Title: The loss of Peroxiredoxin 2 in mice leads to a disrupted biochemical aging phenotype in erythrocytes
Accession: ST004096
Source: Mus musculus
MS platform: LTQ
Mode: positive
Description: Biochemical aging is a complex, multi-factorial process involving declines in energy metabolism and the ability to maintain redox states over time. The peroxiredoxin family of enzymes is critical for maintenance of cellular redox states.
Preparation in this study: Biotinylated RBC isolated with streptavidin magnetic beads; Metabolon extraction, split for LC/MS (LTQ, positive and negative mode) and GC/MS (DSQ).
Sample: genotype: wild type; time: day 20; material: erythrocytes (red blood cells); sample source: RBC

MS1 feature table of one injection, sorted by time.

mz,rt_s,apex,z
843.3,314,1.4e4,-
593.8,314,9.9e3,-
146.2,314,7.9e3,-
366.3,314,4.6e4,-
278.2,314,4.1e4,-
343.3,314,3.8e4,-
834.2,314,3.2e4,-
232.1,314,2.2e4,-
333.2,314,2.0e4,-
776.5,314,2.0e4,-
448.2,314,1.7e4,-
668.9,314,1.5e4,-
499.2,314,1.4e4,-
809.2,314,1.4e4,-
141.2,314,1.2e4,-
409.1,314,3.8e4,-
807.3,314,3.1e4,-
759.6,314,2.1e4,-
153.2,314,2.0e4,-
177.1,314,2.0e4,-
710.6,314,1.8e4,-
760.6,314,1.8e4,-
561.3,314,1.5e4,-
773.8,314,1.3e4,-
148.4,314,1.3e4,-
483.1,314,1.2e4,-
473.1,314,1.0e4,-
634.5,314,8.1e3,-
217.2,315,3.7e4,-
306.2,315,2.7e4,-
242.2,315,2.7e4,-
812.5,315,2.7e4,-
265.3,315,2.2e4,-
903.9,315,1.9e4,-
837.3,315,1.7e4,-
839.1,315,1.6e4,-
578.4,315,1.5e4,-
708.3,315,1.3e4,-
115.1,315,9.6e3,-
545.4,315,9.0e3,-
